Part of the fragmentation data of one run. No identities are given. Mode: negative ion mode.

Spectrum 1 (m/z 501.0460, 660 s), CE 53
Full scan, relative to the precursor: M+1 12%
79.9578 100
81.9537 31
91.9896 25
124.0088 65
126.0049 21
466.5157 9

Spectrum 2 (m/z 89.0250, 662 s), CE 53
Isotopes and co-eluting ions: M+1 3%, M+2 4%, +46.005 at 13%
50.7774 2
52.1762 2
53.7101 1
55.2966 1
58.0292 1
64.5854 1
66.3965 2
71.0140 3
86.7222 2
89.0252 100

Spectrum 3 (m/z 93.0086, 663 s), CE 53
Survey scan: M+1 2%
53.4760 79
55.7538 81
60.6288 84
66.6363 79
73.0699 86
76.8012 86
83.3829 86
83.8261 91
89.2669 93
93.0104 100

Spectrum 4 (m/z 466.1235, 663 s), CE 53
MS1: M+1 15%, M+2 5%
79.9578 100
124.0088 34
466.1253 2

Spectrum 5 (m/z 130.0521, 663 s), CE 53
61.0659 16
88.0407 20
91.9928 53
128.0364 47
130.0520 100

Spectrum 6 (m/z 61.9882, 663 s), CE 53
61.9883 100

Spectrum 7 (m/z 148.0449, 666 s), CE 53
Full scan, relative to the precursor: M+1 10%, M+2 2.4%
66.5867 86
71.2955 88
125.6650 100

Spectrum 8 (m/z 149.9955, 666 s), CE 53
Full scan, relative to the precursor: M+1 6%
51.1889 42
51.4018 51
53.1449 49
56.6876 46
56.7852 45
61.3491 54
149.9958 100

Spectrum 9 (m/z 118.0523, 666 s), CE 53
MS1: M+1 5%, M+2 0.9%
72.0093 50
74.0250 100
91.9940 1
118.0525 30

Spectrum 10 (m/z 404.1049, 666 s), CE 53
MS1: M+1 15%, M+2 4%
61.9883 100
404.1064 2

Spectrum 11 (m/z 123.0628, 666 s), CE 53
51.0178 5
53.0705 5
75.0132 50
77.0288 100
79.9581 6
91.9874 7
91.9926 20
123.0629 32

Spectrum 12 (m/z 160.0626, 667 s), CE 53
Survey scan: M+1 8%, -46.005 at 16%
91.9891 100
91.9944 91
116.0731 82
142.0519 60
160.0631 83

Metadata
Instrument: Thermo Q Exactive Orbitrap
Sample: run type: pooled QC; sample source: Quality Control; chromatography: HILIC; Merck SeQuant ZIC-HILIC (150 x 2.1 mm, 5 µm); material: Duodenum; treatment group: Quality Control
Data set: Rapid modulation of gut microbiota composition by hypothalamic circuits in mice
